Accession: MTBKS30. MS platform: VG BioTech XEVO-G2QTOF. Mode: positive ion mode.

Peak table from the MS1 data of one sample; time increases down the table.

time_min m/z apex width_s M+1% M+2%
12.99 300.901 1.3e2 6 - -
13.00 111.966 1.6e2 10 - -
13.00 137.988 1.4e2 10 - -
13.00 200.998 1.3e2 8 - -
13.00 128.969 1.3e2 10 - -
13.01 181.978 2.9e2 8 - -
13.01 111.983 2.4e2 11 - -
13.01 144.980 1.5e2 8 - -
13.01 153.956 1.2e2 11 - -
13.04 90.507 3.6e2 10 - -
13.04 98.511 2.3e2 9 - -
13.06 172.958 2.1e2 17 - -
13.06 126.954 1.2e2 9 - -
13.06 158.992 1.1e2 7 - -
13.08 140.948 1.5e2 14 - -
13.08 170.466 1.4e2 3 - -
13.08 108.959 1.3e2 5 - -
13.09 125.962 1.9e2 3 - -
13.09 181.975 1.8e2 9 - -
13.09 206.436 1.6e2 3 - -
13.09 170.982 1.2e2 8 - -
13.10 114.972 1.6e2 5 - -
13.11 242.984 2.0e2 5 - -
13.11 147.970 1.5e2 8 - -
13.11 155.994 1.5e2 6 - -
13.12 154.966 3.6e2 19 - -
13.12 159.963 3.5e2 6 - -
13.13 112.955 1.7e2 4 - -
13.13 98.508 1.4e2 14 - -
13.13 183.962 1.1e2 8 - -
13.17 96.961 2.9e2 16 - -
13.17 138.479 1.5e2 4 - -
13.17 282.907 1.2e2 8 - -
13.17 114.963 1.2e2 5 - -
13.18 140.991 2.1e2 11 - -
13.18 172.978 1.1e2 6 - -
13.19 182.961 3.0e2 6 - -
13.19 258.887 2.1e2 8 - -
13.19 125.967 1.3e2 6 - -
13.20 128.969 2.6e2 2 - -
13.20 143.963 2.5e2 8 - -
13.20 234.932 1.1e2 5 - -
13.21 172.993 1.4e2 4 - -
13.21 287.888 1.1e2 12 - -
13.22 220.927 1.3e2 2 - -
13.23 183.989 2.4e2 5 - -
13.23 90.507 1.8e2 3 - -
13.23 137.964 1.6e2 11 - -
13.23 130.005 1.3e2 3 - -
13.23 97.963 1.1e2 2 - -
13.25 97.968 3.0e2 8 - -
13.25 180.989 1.8e2 9 - -
13.25 236.944 1.5e2 6 - -
13.25 178.994 1.2e2 5 - -
13.26 258.880 1.9e2 4 - -
13.26 208.942 1.9e2 4 - -
13.26 111.986 1.6e2 3 - -
13.26 259.885 1.2e2 8 - -
13.27 202.956 1.9e2 10 - -
13.30 140.995 2.6e2 7 - -
13.30 186.984 2.1e2 8 - -
13.30 131.969 2.0e2 7 - -
13.30 172.955 1.7e2 9 - -
13.31 117.935 1.8e2 6 - -
13.32 126.957 1.8e2 3 - -
13.33 96.959 3.3e2 9 - -
13.33 184.960 1.5e2 15 - -
13.34 112.015 1.8e2 8 - -
13.34 303.890 1.8e2 4 - -
13.34 131.972 1.2e2 6 - -
13.35 96.963 2.4e2 6 - -
13.35 183.985 2.3e2 10 - -
13.35 172.975 1.5e2 15 - -
13.35 139.986 1.3e2 8 - -
13.35 185.962 1.2e2 3 - -
13.35 180.993 1.2e2 6 - -
13.35 137.986 1.2e2 5 - -
13.36 182.962 3.0e2 4 - -
13.37 199.991 3.1e2 5 - -
13.37 149.985 1.1e2 4 - -
13.37 258.887 3.2e2 5 - -
13.37 145.956 1.6e2 8 - -
13.38 169.966 3.1e2 7 - -
13.38 154.969 2.5e2 5 - -
13.38 258.883 2.4e2 3 - -
13.40 145.930 2.2e2 5 - -
13.40 149.928 1.3e2 3 - -
13.40 259.893 1.1e2 6 - -
13.41 169.977 2.9e2 6 - -
13.41 187.960 2.8e2 6 - -
13.41 128.970 1.6e2 6 - -
13.41 111.982 1.6e2 9 - -
13.41 126.953 1.2e2 7 - -
13.42 156.965 3.6e2 12 - -
13.42 241.881 1.9e2 9 - -
13.45 139.963 3.7e2 12 - -
13.45 199.987 2.3e2 4 - -
13.45 145.954 1.7e2 4 - -
13.45 210.932 1.4e2 5 - -
13.45 235.873 1.1e2 5 - -
13.46 145.928 3.1e2 7 - -
13.46 107.950 2.7e2 5 - -
13.46 161.969 1.6e2 3 - -
13.46 139.989 1.5e2 5 - -
13.46 187.957 1.4e2 6 - -
13.47 182.958 2.8e2 5 - -
13.48 140.995 1.7e2 3 - -
13.48 186.979 2.1e2 8 - -
13.48 183.989 2.1e2 6 - -
13.48 154.992 2.0e2 3 - -
13.49 186.982 1.9e2 6 - -
13.50 114.969 1.1e2 8 - -
13.51 154.989 2.6e2 9 - -
13.51 172.957 1.3e2 2 - -
13.53 182.963 1.9e2 5 - -
13.53 241.889 1.7e2 6 - -
13.53 258.880 3.1e2 3 - -
13.53 111.018 1.3e2 8 - -
13.54 169.973 2.2e2 7 - -
13.54 140.997 1.4e2 2 - -
13.55 145.928 2.2e2 6 - -
13.55 187.957 1.3e2 3 - -
13.58 258.885 2.3e2 6 - -
13.58 169.981 1.5e2 7 - -
13.58 114.964 1.2e2 3 - -
13.59 156.964 1.7e2 5 - -
13.59 99.968 1.3e2 6 - -
13.59 184.961 1.3e2 4 - -
13.59 200.975 1.2e2 4 - -
13.59 136.951 2.6e2 7 - -
13.59 154.991 2.3e2 4 - -
13.60 241.879 1.8e2 4 - -
13.61 145.931 2.6e2 9 - -
13.61 161.969 2.4e2 11 - -
13.61 117.939 1.7e2 3 - -
13.61 235.873 1.1e2 4 - -
13.62 96.962 1.5e2 9 - -
13.63 149.933 1.4e2 2 - -
13.64 140.962 1.3e2 5 - -
13.64 97.968 3.4e2 7 - -
13.64 154.965 1.8e2 2 - -
13.64 100.933 1.2e2 4 - -
13.64 276.899 1.1e2 4 - -
13.66 186.979 1.7e2 5 - -
13.66 187.969 1.5e2 2 - -
13.66 171.988 1.3e2 1 - -
13.66 153.955 1.3e2 2 - -
13.67 154.991 2.2e2 10 - -
13.67 112.955 1.1e2 2 - -
13.67 241.883 2.4e2 3 - -
13.67 117.929 1.3e2 3 - -
13.67 183.964 1.2e2 5 - -
13.68 187.959 1.7e2 2 - -
13.69 172.979 1.8e2 2 - -
13.69 140.995 1.6e2 1 - -
13.69 110.020 1.2e2 2 - -
13.69 96.959 1.6e2 7 - -
13.69 147.930 1.3e2 2 - -
13.69 263.861 1.2e2 5 - -
13.70 156.965 2.9e2 2 - -
13.70 145.953 2.3e2 7 - -
13.71 164.948 3.0e2 4 - -
13.71 107.949 2.5e2 10 - -
13.71 146.935 2.1e2 4 - -
13.71 161.971 2.0e2 7 - -
13.71 241.887 1.8e2 3 - -
13.71 276.895 1.3e2 4 - -
13.73 136.948 1.6e2 6 - -
13.73 163.968 1.1e2 4 - -
13.74 171.995 1.8e2 4 - -
13.74 145.933 1.6e2 3 - -
13.74 116.949 1.4e2 2 - -
13.75 186.981 1.6e2 2 - -
13.75 140.996 1.2e2 3 - -
13.75 145.956 1.7e2 6 - -
13.77 149.932 1.2e2 2 - -
13.78 97.971 2.9e2 3 - -
13.78 164.953 1.6e2 3 - -
13.78 126.970 1.2e2 2 - -
13.79 169.970 1.2e2 4 - -
13.79 145.930 3.1e2 2 - -
13.79 187.964 2.4e2 6 - -
13.79 258.889 2.0e2 8 - -
13.79 154.966 1.8e2 8 - -
13.80 117.931 1.6e2 7 - -
13.81 117.936 3.1e2 8 - -
13.81 145.926 2.7e2 2 - -
13.81 156.969 1.1e2 7 - -
13.83 145.957 1.6e2 1 - -
13.83 114.971 1.1e2 4 - -
13.84 146.931 2.0e2 3 - -
13.84 164.943 1.4e2 6 - -
13.85 164.948 2.8e2 10 - -
13.85 107.952 1.7e2 7 - -
13.85 246.861 1.1e2 5 - -
13.85 303.889 1.1e2 4 - -
13.85 154.990 2.5e2 4 - -
13.85 258.884 1.9e2 4 - -
13.85 131.971 1.6e2 3 - -
13.88 171.995 1.8e2 4 - -
13.88 131.934 1.4e2 3 - -
13.89 183.986 1.3e2 3 - -
13.89 182.960 1.7e2 3 - -
13.90 100.931 1.8e2 2 - -
13.90 182.964 2.1e2 6 - -
13.90 200.972 1.1e2 6 - -
13.91 241.884 1.6e2 4 - -
13.91 140.998 1.5e2 2 - -
13.92 163.965 1.4e2 1 - -
13.93 161.970 2.8e2 2 - -
13.94 117.935 2.4e2 3 - -
13.94 140.994 1.6e2 2 - -
13.94 153.127 1.5e2 7 - -
13.94 186.978 1.3e2 6 - -
13.94 116.945 2.0e2 4 - -
13.94 154.987 1.2e2 3 - -
13.94 145.949 1.2e2 3 - -
13.96 145.954 1.7e2 4 - -
13.98 154.990 1.4e2 9 - -
13.98 182.959 1.3e2 2 - -
13.98 96.958 1.5e2 2 - -
13.99 171.993 1.1e2 2 - -
13.99 241.888 1.8e2 4 - -
13.99 182.965 1.7e2 3 - -
14.00 164.947 2.8e2 4 - -
14.00 258.886 1.4e2 6 - -
14.03 145.932 1.5e2 8 - -
14.04 145.928 3.0e2 13 - -
14.04 184.988 2.7e2 5 - -
14.04 117.938 2.0e2 2 - -
14.05 186.981 1.7e2 2 - -
14.06 154.967 1.2e2 6 - -
14.07 136.955 3.0e2 3 - -
14.07 156.968 1.8e2 3 - -
14.07 153.127 1.2e2 2 - -
14.08 112.955 1.4e2 3 - -
14.09 143.965 2.1e2 2 - -
14.09 235.876 1.4e2 2 - -
14.10 97.970 2.4e2 8 - -
14.10 149.930 1.5e2 2 - -
14.10 100.931 2.0e2 7 - -
14.11 107.952 2.7e2 4 - -
14.12 96.961 1.8e2 3 - -
14.12 184.992 1.8e2 4 - -
14.12 116.949 1.2e2 5 - -
14.13 182.960 2.2e2 3 - -
14.13 164.951 1.4e2 6 - -
14.14 154.963 1.4e2 3 - -
14.14 142.988 1.5e2 2 - -
14.15 156.963 1.3e2 4 - -
14.15 169.978 1.3e2 3 - -
14.15 182.966 1.1e2 3 - -
14.16 171.992 1.9e2 3 - -
14.18 258.891 1.7e2 6 - -
14.20 171.146 1.3e2 5 - -
14.20 246.867 1.1e2 6 - -
14.21 182.964 2.0e2 6 - -
14.21 187.962 1.3e2 3 - -
14.21 235.873 1.2e2 2 - -
14.21 126.955 1.1e2 4 - -
14.22 136.954 2.5e2 8 - -
14.22 169.975 1.4e2 2 - -
14.23 241.888 2.2e2 2 - -
14.23 258.880 1.2e2 2 - -
14.24 145.953 1.6e2 4 - -
14.24 154.967 1.5e2 10 - -
14.25 164.945 1.2e2 1 - -
14.25 199.991 1.1e2 2 - -
14.25 145.927 2.7e2 3 - -
14.26 169.979 1.4e2 2 - -
14.26 171.993 1.9e2 2 - -
14.26 156.967 1.8e2 4 - -
14.27 97.968 2.4e2 2 - -
14.27 157.997 1.2e2 2 - -
14.28 145.931 3.2e2 5 - -
14.29 187.961 1.9e2 2 - -
14.30 169.973 1.2e2 2 - -
14.30 156.964 2.5e2 8 - -
14.30 184.962 1.6e2 4 - -
14.30 258.892 1.3e2 3 - -
14.30 202.949 1.2e2 2 - -
14.31 184.985 3.0e2 6 19 -
14.31 136.956 2.2e2 3 - -
14.34 142.958 2.4e2 6 - -
14.34 258.888 2.3e2 4 - -
14.34 96.961 1.8e2 5 - -
14.35 139.962 2.5e2 10 - -
14.35 154.991 1.7e2 5 - -
14.35 171.990 1.8e2 4 - -
14.35 258.882 1.3e2 4 - -
14.36 280.864 1.2e2 2 - -
14.37 130.005 1.2e2 2 - -
14.38 161.967 2.0e2 2 - -
14.38 186.979 1.3e2 2 - -
14.38 112.955 1.1e2 2 - -
14.38 145.955 1.2e2 3 - -
14.39 182.957 1.8e2 2 - -
14.39 263.862 1.8e2 2 - -
14.40 107.949 3.1e2 2 - -
14.40 117.939 1.9e2 2 - -
14.40 169.978 1.8e2 3 - -
14.41 184.981 1.9e2 6 - -
14.41 187.961 2.1e2 3 - -
14.42 184.990 1.7e2 4 - -
14.42 258.887 1.7e2 4 - -
14.42 164.947 1.3e2 3 - -
14.43 107.953 1.3e2 4 - -
14.44 136.949 1.2e2 1 - -
14.44 161.968 1.2e2 3 - -
14.44 153.130 1.2e2 1 - -
14.45 117.931 2.4e2 9 - -
14.45 172.976 1.3e2 1 - -
14.46 171.992 2.5e2 4 - -
14.46 186.986 1.2e2 3 - -
14.47 159.970 3.4e2 5 - -
14.47 143.961 3.0e2 4 - -
14.47 145.927 2.2e2 3 - -
14.47 156.966 2.1e2 6 - -
14.47 97.966 1.4e2 5 - -
14.49 146.938 2.5e2 10 - -
14.49 187.963 1.7e2 4 - -
14.49 131.970 1.3e2 3 - -
14.49 241.886 1.1e2 5 - -
14.50 139.963 2.3e2 9 - -
14.50 97.968 2.1e2 1 - -
14.50 96.959 1.8e2 4 - -
14.50 146.935 1.8e2 3 - -
14.50 117.929 1.2e2 4 - -
14.50 148.973 1.2e2 4 - -
14.51 169.976 1.1e2 7 - -
14.51 236.935 1.1e2 4 - -
14.52 145.952 1.9e2 2 - -
14.52 275.887 1.6e2 2 - -
14.52 184.985 2.6e2 2 - -
14.52 161.968 1.2e2 2 - -
14.54 139.963 2.6e2 3 - -
14.55 202.948 1.2e2 1 - -
14.55 156.965 2.3e2 7 - -
14.56 117.934 3.4e2 5 - -
14.56 97.968 2.3e2 2 - -
14.56 143.960 3.6e2 5 - -
14.57 142.959 3.2e2 17 - -
14.57 107.950 2.4e2 6 - -
14.57 186.981 1.4e2 4 - -
14.57 100.932 1.3e2 3 - -
14.58 149.933 1.3e2 2 - -
14.58 171.990 1.7e2 2 - -
14.59 136.951 2.4e2 2 - -
14.59 113.966 2.0e2 6 - -
14.59 146.938 1.7e2 7 - -
14.59 97.966 1.4e2 1 - -
14.59 142.963 2.5e2 5 - -
14.59 164.946 1.1e2 2 - -
14.60 182.965 1.2e2 3 - -
14.60 131.971 1.1e2 1 - -
14.62 117.928 1.3e2 4 - -
14.64 139.961 2.2e2 5 - -
14.64 241.886 1.6e2 3 - -
14.64 187.960 1.5e2 4 - -
14.65 258.885 1.3e2 4 - -
14.67 184.989 2.5e2 3 - -
14.67 97.966 2.3e2 7 - -
14.67 145.952 1.8e2 1 - -
14.67 187.963 1.4e2 3 - -
14.67 148.976 1.3e2 2 - -
14.68 97.969 2.3e2 3 - -
14.69 164.949 1.3e2 7 - -
14.69 182.961 1.8e2 4 - -
14.70 161.968 2.1e2 4 - -
14.70 145.956 1.4e2 3 - -
14.71 149.932 1.2e2 2 - -
14.72 126.956 1.2e2 3 - -
14.73 139.961 2.0e2 7 - -
14.73 97.972 1.2e2 3 - -
14.73 171.994 1.6e2 7 - -
14.74 145.929 2.6e2 10 - -
14.74 202.952 1.6e2 1 - -
14.74 163.967 1.2e2 2 - -
14.74 235.870 1.6e2 2 - -
14.74 111.020 1.1e2 2 - -
14.75 180.989 1.4e2 3 - -
14.75 241.881 1.2e2 3 - -
14.76 97.971 1.6e2 2 - -
14.76 184.961 1.2e2 3 - -
14.77 184.981 2.4e2 2 - -
14.80 145.931 2.5e2 4 - -
14.80 143.956 2.0e2 3 - -
14.80 145.951 1.4e2 9 - -
14.81 145.955 1.6e2 4 - -
14.81 275.885 1.4e2 4 - -
14.82 97.965 1.4e2 2 - -
14.82 116.947 1.1e2 2 - -
14.82 171.990 1.7e2 2 - -
14.82 100.930 1.3e2 2 - -
14.85 241.885 1.8e2 2 - -
14.85 169.979 1.8e2 1 - -
14.85 156.965 2.0e2 3 - -
14.85 161.972 1.5e2 6 - -
14.86 184.981 1.6e2 2 - -
14.86 131.969 1.3e2 3 - -
14.87 143.956 3.0e2 3 - -
14.87 182.961 1.7e2 7 - -
14.87 142.955 1.5e2 2 - -
14.87 169.975 1.3e2 3 - -
14.89 159.972 2.4e2 2 - -
14.89 139.962 2.3e2 3 - -
14.89 96.962 2.1e2 1 - -
14.92 117.934 2.1e2 4 - -
14.95 154.968 1.3e2 7 - -
14.97 96.962 2.6e2 1 - -
14.98 107.954 1.2e2 4 - -
14.99 97.968 2.4e2 1 - -
